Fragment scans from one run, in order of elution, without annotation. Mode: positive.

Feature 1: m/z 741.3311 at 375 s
mz_values = [195.0626,209.0782,281.0991,295.1148,297.1303,367.1358,381.1512,383.1666,453.1719,467.1875]
intensity_values = [0.63,0.32,1.00,0.52,0.22,0.43,0.35,0.13,0.11,0.16]

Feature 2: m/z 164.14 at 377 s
mz_values = [72.9376,83.0132,90.9480,113.9638,131.9741,164.1431]
intensity_values = [0.15,0.04,0.06,0.56,0.15,1.00]

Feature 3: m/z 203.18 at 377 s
mz_values = [81.0703,95.0858,105.0701,109.1013,119.0856,121.1012,133.1010,147.1166,161.1323,203.1792]
intensity_values = [0.36,0.52,0.40,0.63,0.35,0.24,0.44,0.82,0.31,1.00]

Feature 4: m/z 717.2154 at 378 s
mz_values = [89.0601,229.8193,235.0939,279.7739,505.1109,519.1267,548.1471,657.1879,661.6431,717.2146]
intensity_values = [0.03,0.03,0.06,0.03,0.04,0.05,0.03,0.14,0.03,1.00]

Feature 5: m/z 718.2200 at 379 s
mz_values = [69.0341,89.0599,235.0937,505.1092,594.2728,596.8776,646.5728,657.1918,658.1975,718.2169]
intensity_values = [0.04,0.04,0.20,0.04,0.04,0.03,0.04,0.13,0.05,1.00]

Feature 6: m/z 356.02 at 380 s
mz_values = [302.0341,311.9946,312.9989,313.9924,320.0443,321.0481,339.9899,340.9933,341.9870,356.0165]
intensity_values = [0.03,0.16,0.03,0.08,0.09,0.03,0.31,0.09,0.21,1.00]

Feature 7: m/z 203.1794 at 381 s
mz_values = [81.0704,95.0859,105.0702,107.0858,109.1014,119.0857,133.1012,147.1168,161.1325,203.1794]
intensity_values = [0.33,0.58,0.28,0.31,0.55,0.26,0.30,0.72,0.22,1.00]

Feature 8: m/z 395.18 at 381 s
mz_values = [98.0968,182.1538,311.1171,312.1204]
intensity_values = [1.00,0.15,0.50,0.04]

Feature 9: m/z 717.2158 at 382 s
mz_values = [108.8808,185.9447,235.0954,264.2021,295.1253,406.2414,505.1108,657.1930,670.7822,717.2140]
intensity_values = [0.03,0.03,0.03,0.03,0.03,0.03,0.07,0.12,0.03,1.00]

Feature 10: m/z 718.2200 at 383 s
mz_values = [179.0712,258.9253,374.2686,445.0882,505.1110,506.1133,625.1611,657.1949,658.1985,718.2179]
intensity_values = [0.02,0.02,0.02,0.02,0.34,0.15,0.02,0.34,0.26,1.00]

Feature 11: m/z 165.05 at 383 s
mz_values = [102.9565,113.9638,115.9642,116.9720,133.9745,142.9663,163.0388]
intensity_values = [0.04,0.12,1.00,0.30,0.15,0.07,0.17]

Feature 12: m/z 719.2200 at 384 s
mz_values = [64.0027,179.0710,505.1089,506.1142,507.1149,657.1899,658.1976,659.1994,660.2016,719.2214]
intensity_values = [0.22,0.03,0.19,0.49,0.13,0.03,0.50,0.23,0.02,1.00]

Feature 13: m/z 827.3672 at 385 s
mz_values = [195.0627,209.0784,281.0993,295.1149,297.1304,367.1360,381.1517,383.1678,453.1728,467.1887]
intensity_values = [0.58,0.23,1.00,0.43,0.17,0.49,0.30,0.13,0.19,0.15]

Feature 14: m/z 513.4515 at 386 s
mz_values = [57.0705,69.0703,81.0704,83.0860,95.0858,97.1017,109.1014,113.0963,123.1168,137.1323]
intensity_values = [0.27,0.44,0.43,0.36,0.75,0.45,1.00,0.45,0.87,0.81]

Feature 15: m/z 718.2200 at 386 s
mz_values = [505.1103,506.1136,657.1964,658.1959,718.2195]
intensity_values = [1.00,0.42,0.21,0.18,0.78]

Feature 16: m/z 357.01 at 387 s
mz_values = [64.0618,64.0656,302.0336,313.9917,320.0440,322.0425,340.9928,341.9869,342.9899,357.0104]
intensity_values = [0.01,0.01,0.01,0.04,0.03,0.03,0.02,0.14,0.01,1.00]

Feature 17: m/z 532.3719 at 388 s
mz_values = [63.9441,154.0838,306.2040,363.0867,373.2816,419.2881,420.2910,423.1085,473.1603,532.3726]
intensity_values = [0.10,0.22,0.33,0.06,0.11,1.00,0.13,0.08,0.05,0.51]

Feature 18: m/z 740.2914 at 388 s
mz_values = [179.0702,363.0864,423.1069,455.1483,483.1339,515.1699,516.1746,533.1807,575.1905,593.2012]
intensity_values = [0.32,0.33,0.78,0.26,0.19,1.00,0.18,0.80,0.32,0.48]

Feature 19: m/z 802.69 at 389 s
mz_values = [69.0705,83.0860,95.0859,107.0859,109.1014,113.0963,121.1013,123.1169,135.1169,149.1325]
intensity_values = [0.34,0.20,0.41,0.19,1.00,0.35,0.37,0.41,0.28,0.27]

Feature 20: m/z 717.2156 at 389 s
mz_values = [235.0947,304.3185,445.0901,478.1243,505.1108,506.1157,597.1758,657.1942,658.1954,717.2148]
intensity_values = [0.04,0.01,0.01,0.02,0.33,0.04,0.02,0.27,0.04,1.00]

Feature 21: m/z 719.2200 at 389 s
mz_values = [235.0945,462.1245,505.1107,506.1141,507.1169,657.1873,658.1980,659.1976,719.2206]
intensity_values = [0.04,0.03,0.38,0.69,0.26,0.03,0.57,0.25,1.00]

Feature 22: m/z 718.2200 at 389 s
mz_values = [179.0714,235.0952,445.0903,505.1112,506.1146,657.1939,658.1984,718.2189]
intensity_values = [0.04,0.09,0.03,0.69,0.33,0.44,0.29,1.00]

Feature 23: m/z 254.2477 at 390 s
mz_values = [57.0706,69.0705,71.0861,81.0704,83.0860,95.0859,97.1015,100.0760,114.0915,135.1167]
intensity_values = [0.52,0.86,0.33,0.36,1.00,0.37,0.73,0.32,0.31,0.33]

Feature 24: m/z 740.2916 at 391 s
mz_values = [179.0704,363.0854,423.1071,424.1108,515.1697,516.1724,519.1273,533.1813,575.1913,576.1948]
intensity_values = [0.48,0.23,1.00,0.34,0.79,0.40,0.23,0.34,0.93,0.51]

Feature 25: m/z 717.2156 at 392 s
mz_values = [445.0905,505.1094,506.1167,657.1933,658.1979,717.2145]
intensity_values = [0.03,0.60,0.08,0.28,0.03,1.00]

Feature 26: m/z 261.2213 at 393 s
mz_values = [79.0547,81.0703,93.0702,95.0858,107.0857,121.1013,135.1167,149.1324,243.2106,261.2209]
intensity_values = [0.54,0.73,1.00,0.55,0.87,0.88,0.69,0.60,0.52,0.59]

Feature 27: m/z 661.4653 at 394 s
mz_values = [65.3794,549.4124,550.4163,661.4642]
intensity_values = [0.01,0.14,0.02,1.00]

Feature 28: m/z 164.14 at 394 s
mz_values = [72.9376,90.9479,107.0856,113.9638,131.9741,164.1431]
intensity_values = [0.15,0.06,0.02,0.58,0.16,1.00]

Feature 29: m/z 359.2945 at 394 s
mz_values = [81.0703,95.0858,107.0857,109.1013,121.1012,127.1116,133.1011,135.1166,189.1631,229.1940]
intensity_values = [0.35,0.71,0.41,1.00,0.46,0.37,0.36,0.27,0.29,0.29]

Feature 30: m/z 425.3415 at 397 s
mz_values = [81.0704,89.0601,93.0703,95.0860,107.0859,109.1014,111.0807,121.1013,133.0860,189.1642]
intensity_values = [0.25,0.59,1.00,0.53,0.26,0.50,0.28,0.28,0.23,0.21]

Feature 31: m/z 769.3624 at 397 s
mz_values = [195.0629,209.0784,223.0937,281.0995,295.1151,309.1309,311.1473,381.1515,395.1676,397.1833]
intensity_values = [0.75,0.57,0.51,0.97,1.00,0.73,0.24,0.60,0.47,0.27]

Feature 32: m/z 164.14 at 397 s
mz_values = [63.9053,72.9377,90.9482,113.9640,131.9743,164.1434]
intensity_values = [0.03,0.14,0.06,0.55,0.14,1.00]

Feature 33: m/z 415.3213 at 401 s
mz_values = [63.8829,95.0859,109.1015,121.1014,135.1170,147.1169,159.1160,173.1324,177.1276,191.1434]
intensity_values = [0.59,1.00,0.54,0.66,0.66,0.51,0.59,0.58,0.51,0.75]

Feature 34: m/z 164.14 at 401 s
mz_values = [72.9376,90.9480,113.9638,131.9742,164.1432]
intensity_values = [0.15,0.07,0.57,0.14,1.00]

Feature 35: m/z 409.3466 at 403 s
mz_values = [81.0703,95.0859,135.1168,147.1168,149.1324,163.1480,215.1790,255.2104,269.2260,409.3465]
intensity_values = [0.45,0.51,0.38,0.38,0.84,1.00,0.38,0.57,0.39,0.53]

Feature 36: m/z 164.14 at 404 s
mz_values = [72.9377,90.9481,113.9639,131.9742,164.1433]
intensity_values = [0.16,0.06,0.59,0.15,1.00]

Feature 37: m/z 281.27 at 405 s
mz_values = [55.0549,57.0706,67.0548,69.0705,81.0703,83.0860,95.0859,97.1015,109.1014,245.2262]
intensity_values = [0.40,0.35,0.45,0.76,0.92,0.79,1.00,0.53,0.66,0.30]

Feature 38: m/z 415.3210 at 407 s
mz_values = [81.0703,95.0858,107.0857,109.1014,121.1013,133.1010,135.1167,147.1167,149.1322,165.0545]
intensity_values = [0.26,0.56,0.36,0.77,0.54,0.40,0.43,0.32,0.24,1.00]

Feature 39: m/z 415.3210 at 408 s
mz_values = [81.0704,95.0859,107.0858,109.1014,119.0856,121.1013,133.1013,135.1167,147.1167,165.0545]
intensity_values = [0.41,0.75,0.60,1.00,0.34,0.70,0.57,0.47,0.42,0.51]

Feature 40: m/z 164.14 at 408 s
mz_values = [72.9376,90.9480,113.9638,131.9741,164.1431]
intensity_values = [0.14,0.05,0.56,0.14,1.00]

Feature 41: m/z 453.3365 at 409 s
mz_values = [95.0858,107.0858,109.1013,119.0860,121.1014,135.1169,147.1166,175.1479,189.1636,203.1430]
intensity_values = [0.75,0.68,0.62,0.54,0.55,0.80,0.57,0.75,1.00,0.56]

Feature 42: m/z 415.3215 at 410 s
mz_values = [81.0703,95.0860,107.0858,109.1016,119.0860,121.1015,133.1013,135.1170,147.1171,165.0547]
intensity_values = [0.41,1.00,0.52,0.88,0.40,0.73,0.80,0.46,0.45,0.45]

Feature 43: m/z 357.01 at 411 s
mz_values = [340.9935,341.9874,342.9904,357.0108]
intensity_values = [0.06,0.40,0.03,1.00]

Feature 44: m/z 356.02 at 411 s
mz_values = [266.9979,339.9902,340.9937,341.9874,356.0170]
intensity_values = [0.04,1.00,0.37,0.77,0.96]

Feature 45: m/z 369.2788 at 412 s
mz_values = [81.0704,95.0859,109.1013,123.1170,135.1169,137.1327,147.1167,323.2737,351.2683,369.2786]
intensity_values = [0.86,1.00,0.67,0.94,0.51,0.58,0.58,0.94,0.94,0.97]

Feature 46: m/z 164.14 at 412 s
mz_values = [72.9376,90.9480,113.9638,131.9742,164.1432]
intensity_values = [0.17,0.07,0.65,0.17,1.00]

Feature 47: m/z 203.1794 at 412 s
mz_values = [81.0703,95.0859,105.0701,107.0858,109.1014,119.0856,133.1012,147.1168,161.1324,203.1794]
intensity_values = [0.35,0.65,0.33,0.32,0.68,0.32,0.37,0.79,0.28,1.00]

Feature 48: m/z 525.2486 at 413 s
mz_values = [63.9890,191.0704,209.0807,210.0843,245.1170,263.1276,264.1303,287.1277,385.1293]
intensity_values = [0.07,0.14,1.00,0.07,0.09,0.72,0.06,0.07,0.04]

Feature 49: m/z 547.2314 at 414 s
mz_values = [209.0804,231.0629,232.0666,245.1171,263.1278,264.1310,285.1098,286.1129,303.1595,547.2310]
intensity_values = [0.06,1.00,0.06,0.06,0.78,0.07,0.70,0.05,0.07,0.19]

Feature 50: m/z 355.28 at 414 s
mz_values = [339.9900,340.9937,355.2827]
intensity_values = [1.00,0.11,0.05]

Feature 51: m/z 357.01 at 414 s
mz_values = [340.9933,341.9868,342.9890,357.0103]
intensity_values = [0.06,0.39,0.03,1.00]

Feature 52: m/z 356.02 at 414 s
mz_values = [95.0858,339.9896,340.9930,341.9868,356.0164]
intensity_values = [0.06,1.00,0.37,0.76,0.97]

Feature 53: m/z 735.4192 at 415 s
mz_values = [64.9533,253.0789,441.2360,457.2311,458.2348,513.2578,514.2669,679.3572,735.4177]
intensity_values = [0.04,0.05,0.14,1.00,0.11,0.04,0.05,0.10,0.42]

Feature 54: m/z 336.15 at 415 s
mz_values = [155.0000,157.0157,169.0161,174.9899,176.9852,185.0106,189.0055,191.0005,203.0211,225.0416]
intensity_values = [0.22,0.55,0.32,0.73,0.25,0.34,1.00,0.38,0.31,0.32]

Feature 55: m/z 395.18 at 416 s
mz_values = [57.0706,69.0704,98.0968,182.1539,311.1173,312.1204,379.9432]
intensity_values = [0.04,0.04,1.00,0.14,0.51,0.04,0.28]

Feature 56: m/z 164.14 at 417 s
mz_values = [72.9377,90.9482,113.9639,131.9743,164.1434]
intensity_values = [0.18,0.07,0.68,0.17,1.00]

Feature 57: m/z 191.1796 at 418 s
mz_values = [69.0705,83.0860,93.0703,95.0860,107.0859,109.1015,121.1014,135.1169,149.1325,191.1795]
intensity_values = [0.23,0.12,0.18,0.61,0.32,0.31,0.64,0.56,0.15,1.00]

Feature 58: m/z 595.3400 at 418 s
mz_values = [262.0862,280.0972,294.0761,449.2353,450.2416,451.2512,465.2668,467.2828,511.2722,531.2982]
intensity_values = [0.22,0.19,0.46,0.26,0.17,0.24,0.65,1.00,0.20,0.31]

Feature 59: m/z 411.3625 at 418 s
mz_values = [81.0704,95.0860,107.0859,109.1015,121.1015,149.1326,163.1482,177.1639,189.1639,203.1795]
intensity_values = [0.44,1.00,0.61,0.48,0.54,0.58,0.97,0.43,0.50,0.43]

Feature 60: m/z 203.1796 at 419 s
mz_values = [81.0704,95.0860,105.0702,107.0859,109.1015,119.0858,133.1013,147.1168,161.1325,203.1795]
intensity_values = [0.21,0.46,0.21,0.22,0.37,0.36,0.57,0.64,0.33,1.00]

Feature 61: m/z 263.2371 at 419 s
mz_values = [67.0549,69.0705,81.0704,83.0860,93.0703,95.0859,109.1015,121.1014,123.1170,133.1013]
intensity_values = [0.73,0.24,1.00,0.19,0.24,0.95,0.56,0.21,0.27,0.21]

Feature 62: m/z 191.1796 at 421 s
mz_values = [69.0705,83.0861,93.0704,95.0860,107.0859,109.1016,121.1014,135.1169,149.1325,191.1795]
intensity_values = [0.26,0.15,0.23,0.77,0.42,0.33,0.72,0.64,0.19,1.00]

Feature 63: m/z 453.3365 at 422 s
mz_values = [95.0859,107.0859,109.1015,119.0855,121.1013,147.1171,149.1325,175.1480,201.1633,435.3268]
intensity_values = [0.85,0.82,1.00,0.52,0.69,0.53,0.81,0.77,0.55,0.54]

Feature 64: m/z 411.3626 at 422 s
mz_values = [81.0704,95.0859,107.0858,109.1015,121.1013,135.1168,149.1325,163.1480,175.1481,189.1636]
intensity_values = [0.46,1.00,0.65,0.54,0.61,0.46,0.48,0.82,0.30,0.40]

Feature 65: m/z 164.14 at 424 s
mz_values = [72.9377,90.9481,113.9639,131.9743,164.1433]
intensity_values = [0.18,0.08,0.75,0.19,1.00]

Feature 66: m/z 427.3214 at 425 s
mz_values = [81.0703,93.0703,95.0860,107.0858,109.1015,121.1013,133.1011,135.1169,161.1324,175.1483]
intensity_values = [1.00,0.33,0.50,0.44,0.37,0.81,0.41,0.31,0.41,0.35]

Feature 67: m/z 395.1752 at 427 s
mz_values = [63.9457,81.0703,89.0600,95.0856,98.0966,182.1537,311.1167,312.1192]
intensity_values = [0.04,0.04,0.05,0.05,1.00,0.17,0.53,0.04]

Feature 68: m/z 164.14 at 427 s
mz_values = [72.9376,90.9480,113.9638,131.9742,164.1432]
intensity_values = [0.19,0.08,0.75,0.18,1.00]

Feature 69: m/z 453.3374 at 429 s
mz_values = [95.0856,107.0857,109.1011,119.0855,121.1012,149.1321,175.1478,177.1631,189.1633,201.1632]
intensity_values = [0.79,0.65,1.00,0.53,0.71,0.77,0.73,0.42,0.44,0.46]

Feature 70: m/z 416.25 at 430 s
mz_values = [165.0543,166.0576,189.1634,191.1790]
intensity_values = [1.00,0.14,0.06,0.13]

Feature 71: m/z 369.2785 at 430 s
mz_values = [69.0704,81.0702,95.0857,107.0856,109.1012,121.1011,123.1169,131.0852,133.1009,145.1007]
intensity_values = [1.00,0.75,0.72,0.50,0.60,0.30,0.30,0.35,0.37,0.32]

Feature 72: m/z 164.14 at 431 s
mz_values = [72.9377,90.9481,107.0859,113.9640,131.9744,164.1434]
intensity_values = [0.19,0.07,0.04,0.71,0.17,1.00]

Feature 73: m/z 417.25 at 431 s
mz_values = [165.0547,166.0581,167.0596,189.1639,190.1673,191.1798,192.1830]
intensity_values = [1.00,0.62,0.11,0.04,0.06,0.10,0.12]

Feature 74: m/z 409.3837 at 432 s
mz_values = [69.0706,81.0705,95.0860,107.0860,109.1016,121.1015,123.1171,135.1170,147.1169,149.1326]
intensity_values = [0.56,0.85,1.00,0.45,0.92,0.54,0.54,0.40,0.31,0.36]

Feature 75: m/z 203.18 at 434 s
mz_values = [95.0859,105.0702,107.0860,109.1015,119.0857,121.1013,133.1013,147.1169,161.1325,203.1796]
intensity_values = [0.40,0.25,0.20,0.30,0.30,0.15,0.54,0.58,0.28,1.00]

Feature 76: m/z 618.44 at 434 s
mz_values = [617.4390,618.4423]
intensity_values = [1.00,0.65]

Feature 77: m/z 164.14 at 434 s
mz_values = [72.9377,90.9481,107.0858,113.9639,131.9742,135.0441,164.1433]
intensity_values = [0.18,0.08,0.03,0.69,0.19,0.04,1.00]

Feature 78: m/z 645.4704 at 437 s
mz_values = [601.4831,602.4843,617.4761,645.4702]
intensity_values = [0.01,0.01,0.01,1.00]

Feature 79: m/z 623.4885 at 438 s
mz_values = [81.0703,93.0703,95.0859,107.0858,109.1014,121.1013,131.0855,135.1169,145.1012,211.2056]
intensity_values = [0.72,0.47,1.00,0.50,0.61,0.67,0.46,0.41,0.43,0.60]

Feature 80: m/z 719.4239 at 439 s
mz_values = [370.1988,441.2366,442.2400,719.4240]
intensity_values = [0.08,0.20,0.02,1.00]

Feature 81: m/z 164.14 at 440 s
mz_values = [72.9377,90.9481,113.9639,131.9743,164.1433]
intensity_values = [0.20,0.08,0.79,0.19,1.00]

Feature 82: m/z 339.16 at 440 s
mz_values = [159.0112,171.0112,172.9902,176.9852,187.0060,189.0056,191.0008,201.0219,205.0166,227.0372]
intensity_values = [0.22,0.22,0.20,0.53,0.36,0.20,1.00,0.19,0.28,0.17]

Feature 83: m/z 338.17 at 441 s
mz_values = [131.0003,157.0159,169.0160,170.9951,171.0315,174.9901,185.0110,189.0056,191.0008,203.0215]
intensity_values = [0.20,0.23,0.25,0.23,0.18,0.60,0.37,1.00,0.35,0.26]

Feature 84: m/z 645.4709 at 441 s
mz_values = [64.0706,533.4186,534.4225,601.4750,602.4856,617.4752,645.4707]
intensity_values = [0.02,0.02,0.01,0.01,0.01,0.01,1.00]

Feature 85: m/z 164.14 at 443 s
mz_values = [72.9378,90.9483,107.0860,113.9641,131.9745,164.1436]
intensity_values = [0.17,0.07,0.03,0.65,0.18,1.00]

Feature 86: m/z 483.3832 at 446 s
mz_values = [95.0859,107.0858,109.1014,121.1013,133.1012,135.1168,147.1169,161.1323,189.1636,203.1793]
intensity_values = [0.77,0.61,1.00,0.78,0.53,0.81,0.56,0.57,0.76,0.62]

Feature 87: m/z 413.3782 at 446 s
mz_values = [57.0706,69.0704,71.0861,81.0703,95.0859,105.0702,109.1014,133.1010,159.1167,161.1322]
intensity_values = [0.59,0.71,0.55,0.86,0.99,0.56,0.54,0.52,1.00,0.53]

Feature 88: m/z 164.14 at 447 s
mz_values = [72.9377,90.9481,113.9639,131.9743,164.1433]
intensity_values = [0.18,0.08,0.70,0.18,1.00]

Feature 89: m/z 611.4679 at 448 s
mz_values = [67.0549,81.0704,93.0704,95.0860,107.0858,109.1017,119.0859,121.1012,133.1010,159.1167]
intensity_values = [0.71,1.00,0.75,0.92,0.48,0.47,0.48,0.50,0.53,0.47]

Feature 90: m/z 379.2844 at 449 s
mz_values = [67.0548,69.0705,81.0704,83.0860,93.0702,95.0859,107.0858,109.1014,121.1013,123.1169]
intensity_values = [0.80,0.27,1.00,0.21,0.29,0.95,0.18,0.46,0.18,0.21]

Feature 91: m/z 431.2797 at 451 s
mz_values = [67.0548,69.0704,81.0704,93.0702,95.0859,109.1015,127.0390,153.0181,167.0701,311.2948]
intensity_values = [0.11,0.07,0.17,0.05,0.14,0.08,0.15,1.00,0.05,0.06]

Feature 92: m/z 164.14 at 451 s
mz_values = [72.9377,90.9481,113.9639,131.9742,164.1433]
intensity_values = [0.19,0.08,0.71,0.18,1.00]

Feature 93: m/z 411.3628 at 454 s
mz_values = [81.0705,95.0860,107.0860,109.1016,119.0859,121.1015,135.1170,161.1326,163.1485,189.1641]
intensity_values = [0.56,1.00,0.40,0.48,0.36,0.40,0.29,0.31,0.27,0.44]

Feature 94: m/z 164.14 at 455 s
mz_values = [72.9377,90.9481,113.9639,131.9743,164.1434]
intensity_values = [0.18,0.08,0.70,0.19,1.00]

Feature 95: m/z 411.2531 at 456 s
mz_values = [55.0549,67.0548,69.0704,81.0703,95.0858,109.1014,123.1169,153.0181,205.0494,231.0650]
intensity_values = [0.21,0.90,0.25,1.00,0.95,0.47,0.15,0.49,0.37,0.20]

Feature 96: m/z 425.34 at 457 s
mz_values = [93.0702,95.0495,95.0858,107.0857,109.1014,111.0806,121.1012,123.1169,135.1167,137.0960]
intensity_values = [0.19,0.57,0.48,0.23,0.43,0.48,0.25,0.23,0.22,1.00]

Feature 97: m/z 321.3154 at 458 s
mz_values = [55.0549,57.0705,67.0548,69.0705,81.0703,83.0860,95.0859,97.1015,109.1014,121.1013]
intensity_values = [0.41,0.40,0.36,1.00,0.72,0.79,0.77,0.66,0.52,0.35]

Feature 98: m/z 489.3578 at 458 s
mz_values = [95.0859,109.1015,119.0859,121.1014,125.0962,133.1011,147.1166,149.1326,189.1635,191.1792]
intensity_values = [0.36,0.28,0.22,0.21,0.20,0.28,0.26,0.23,0.20,1.00]

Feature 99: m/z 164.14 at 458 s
mz_values = [72.9377,90.9481,113.9639,131.9742,164.1433]
intensity_values = [0.18,0.06,0.65,0.16,1.00]

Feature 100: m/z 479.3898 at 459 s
mz_values = [69.0706,81.0705,95.0860,107.0858,109.1014,121.1014,133.1012,145.1015,159.1171,218.0191]
intensity_values = [0.58,1.00,0.83,0.62,0.59,0.52,0.42,0.43,0.41,0.55]

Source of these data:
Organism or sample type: Euphorbiaceae
Instrument: Q-Exactive Plus
Preparation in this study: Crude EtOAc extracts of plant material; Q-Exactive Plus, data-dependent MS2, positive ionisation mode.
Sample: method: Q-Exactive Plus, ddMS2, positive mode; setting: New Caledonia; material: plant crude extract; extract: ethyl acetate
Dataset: New Caledonian Euphorbiaceae part1
Keywords: euphorbiaceae, new-caledonia
Accession: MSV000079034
